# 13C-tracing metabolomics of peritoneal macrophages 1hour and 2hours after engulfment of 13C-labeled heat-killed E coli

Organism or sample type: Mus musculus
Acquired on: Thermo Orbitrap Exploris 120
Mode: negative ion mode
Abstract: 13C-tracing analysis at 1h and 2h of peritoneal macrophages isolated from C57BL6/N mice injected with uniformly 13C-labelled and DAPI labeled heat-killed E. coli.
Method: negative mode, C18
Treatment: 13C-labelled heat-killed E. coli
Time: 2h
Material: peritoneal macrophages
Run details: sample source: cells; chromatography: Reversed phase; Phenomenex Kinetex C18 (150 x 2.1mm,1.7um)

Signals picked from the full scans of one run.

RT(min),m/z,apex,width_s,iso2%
3.38,844.564,3.5e5,33,-
3.38,656.459,2.9e5,24,-
3.38,805.552,1.1e5,3,-
3.38,147.019,1.0e5,14,-
3.38,331.284,8.6e4,4,-
3.38,389.296,1.4e5,10,-
3.38,281.129,9.7e4,4,-
3.38,565.245,7.2e4,3,-
3.39,415.210,8.1e4,5,-
3.39,197.077,7.3e4,3,-
3.39,465.308,7.2e4,3,-
3.39,365.284,2.7e5,14,-
3.39,898.490,9.5e4,8,-
3.39,180.034,9.1e4,17,-
3.39,295.264,8.7e4,2,-
3.39,96.020,7.2e4,3,-
3.40,812.543,1.4e5,2,-
3.40,178.067,1.1e5,2,-
3.40,383.257,1.1e5,12,-
3.40,754.552,9.5e4,17,-
3.40,650.306,9.1e4,4,-
3.40,662.378,8.4e4,4,-
3.40,277.058,7.6e4,5,-
3.40,738.507,5.7e5,17,-
3.40,819.552,1.4e5,9,-
3.40,727.548,1.2e5,11,-
3.40,240.077,8.6e4,10,-
3.40,202.082,8.2e4,2,-
3.41,704.569,2.3e5,8,-
3.41,673.463,1.1e5,6,-
3.41,894.496,1.1e5,3,-
3.41,444.262,1.1e5,4,-
3.41,536.406,1.0e5,8,-
3.41,852.612,9.1e4,5,-
3.41,719.633,8.2e4,2,-
3.41,339.230,8.0e4,4,-
3.41,769.535,7.6e4,3,-
3.41,168.989,8.7e4,4,-
3.41,816.575,8.4e4,4,-
3.41,493.188,7.8e4,2,-
3.42,585.528,9.5e4,4,-
3.42,115.921,9.4e4,3,-
3.42,125.900,7.3e4,3,-
3.42,315.254,1.0e5,17,-
3.42,699.478,9.4e4,9,-
3.42,837.485,7.9e4,4,-
3.42,341.160,7.9e4,2,-
3.42,185.075,7.8e4,2,-
3.43,825.580,1.4e5,11,-
3.43,734.615,1.2e5,2,-
3.43,572.482,8.1e4,2,-
3.43,587.323,7.2e4,2,-
3.43,248.582,1.4e5,12,-
3.43,153.871,7.6e4,3,-
3.44,740.517,1.2e5,6,-
3.44,256.236,1.1e5,18,-
3.44,306.197,1.0e5,2,-
3.44,336.966,8.8e4,4,-
3.45,160.943,1.1e5,5,-
3.45,749.534,6.7e5,6,-
3.45,218.852,1.0e5,4,-
3.45,631.365,7.4e4,2,-
3.46,601.355,3.6e5,64,-
3.46,437.305,3.1e5,20,-
3.46,823.645,2.4e5,22,-
3.46,91.317,2.0e5,4,-
3.46,830.566,1.9e5,3,-
3.46,351.231,1.5e5,8,-
3.46,725.532,1.3e5,2,-
3.46,493.188,1.2e5,12,-
3.46,75.506,1.1e5,41,-
3.46,539.326,1.1e5,3,-
3.46,782.566,9.7e4,4,-
3.46,80.917,6.1e5,36,-
3.46,365.250,4.6e5,8,-
3.46,821.649,4.0e5,28,-
3.46,75.284,2.6e5,20,-
3.46,803.556,2.2e5,11,-
3.46,591.333,2.1e5,1,-
3.46,439.301,1.7e5,9,-
3.46,511.334,1.5e5,12,-
3.46,796.579,1.5e5,11,-
3.46,307.195,1.1e5,10,-
3.46,285.083,1.1e5,22,-
3.46,791.403,1.1e5,2,-
3.46,298.156,1.0e5,22,-
3.46,147.019,1.0e5,4,-
3.46,341.160,9.8e4,2,-
3.46,572.482,9.8e4,2,-
3.46,125.900,9.4e4,2,-
3.46,765.527,2.3e5,2,-
3.46,160.937,2.1e5,6,-
3.46,468.290,1.2e5,6,-
3.46,806.584,1.0e5,6,-
3.46,348.093,1.0e5,6,-
3.46,411.234,9.7e4,3,-
3.47,535.403,1.7e5,5,-
3.47,682.546,1.4e5,16,-
3.47,329.288,1.3e5,7,-
3.47,585.529,1.0e5,4,-
3.47,808.504,9.5e4,3,-
3.47,125.900,9.1e4,1,-
3.47,445.256,8.4e4,2,-
3.47,146.035,7.8e4,2,-
3.48,756.530,4.7e5,19,-
3.48,134.893,4.3e5,2,-
3.48,335.021,2.8e5,6,-
3.48,159.942,2.0e5,16,-
3.48,768.531,1.8e5,8,-
3.48,127.341,1.5e5,6,-
3.48,798.559,1.5e5,18,-
3.48,886.553,1.3e5,13,-
3.48,650.522,8.5e4,2,-
3.48,734.436,7.6e4,3,-
3.48,848.594,7.5e4,5,-
3.48,681.553,3.3e5,6,-
3.48,818.528,3.2e5,23,-
3.48,573.322,1.5e5,13,-
3.48,345.174,1.0e5,27,-
3.48,187.098,9.6e4,7,-
3.48,849.598,8.0e4,4,-
3.49,537.394,2.7e5,4,-
3.49,367.246,2.4e5,16,-
3.49,681.543,2.2e5,6,-
3.49,389.293,1.9e5,16,-
3.49,811.532,1.7e5,5,-
3.49,470.261,1.5e5,7,-
3.49,266.151,1.3e5,28,-
3.49,850.469,1.1e5,4,-
3.49,866.464,9.4e4,2,-
3.49,415.211,8.7e4,5,-
3.49,834.529,8.7e4,5,-
3.49,353.200,7.3e4,2,-
3.49,662.379,7.1e4,3,-
3.49,655.455,6.0e5,46,-
3.49,525.374,3.9e5,30,-
3.49,524.381,3.2e5,28,-
3.49,509.386,3.2e5,2,-
3.49,687.579,1.5e5,15,-
3.49,395.239,1.4e5,4,-
3.49,121.016,1.2e5,11,-
3.49,411.288,9.2e4,8,-
3.49,734.616,9.1e4,3,-
3.49,733.612,8.8e4,7,-
3.49,398.258,8.3e4,1,-
3.49,127.841,7.5e4,30,-
3.50,840.576,1.6e5,7,-
3.50,100.934,1.3e5,9,-
3.50,112.999,1.3e5,19,-
3.50,888.531,1.1e5,12,-
3.50,369.268,4.1e5,6,-
3.50,701.594,3.8e5,11,-
3.50,366.222,1.6e5,3,-
3.50,108.902,1.6e5,19,-
3.50,149.995,1.2e5,6,-
3.50,423.145,9.5e4,13,-
3.50,852.613,9.4e4,4,-
3.51,369.268,4.1e5,5,-
3.51,804.550,1.5e5,8,-
3.51,874.490,1.1e5,11,-
3.51,444.261,9.7e4,10,-
3.51,197.077,8.4e4,6,-
3.51,336.966,7.3e4,3,-
3.51,649.303,2.2e5,4,-
3.51,389.326,1.6e5,2,-
3.51,751.585,6.4e5,29,-
3.51,403.138,3.5e5,32,-
3.51,91.317,1.9e5,4,-
3.51,581.401,1.7e5,18,-
3.51,744.554,1.1e5,17,-
3.51,688.581,1.1e5,3,-
3.51,383.256,1.0e5,2,-
3.51,341.161,1.0e5,4,-
3.51,715.423,1.0e5,2,-
3.51,75.395,9.7e4,23,-
3.51,819.615,8.3e4,4,-
3.51,547.235,8.2e4,2,-
3.51,419.169,8.1e4,2,-
3.51,587.323,7.2e4,3,-
3.52,769.558,1.5e5,4,-
3.52,871.691,1.0e5,6,-
3.52,407.266,1.0e5,6,-
3.52,185.075,8.8e4,5,-
3.53,481.115,1.2e5,12,-
3.53,281.129,8.7e4,6,-
3.53,446.242,4.1e5,14,-
3.53,845.567,2.5e5,12,-
3.53,80.002,1.5e5,3,-
3.53,70.816,1.5e5,2,-
3.53,797.557,1.3e5,5,-
3.53,734.436,9.5e4,2,-
3.53,725.532,7.9e4,2,-
3.54,275.071,2.0e5,18,-
3.54,819.531,1.9e5,6,-
3.54,402.164,1.8e5,4,-
3.54,817.624,1.5e5,3,-
3.54,727.548,1.4e5,8,-
3.54,754.551,1.3e5,10,-
3.54,342.226,8.7e4,2,-
3.54,521.220,8.4e4,4,-
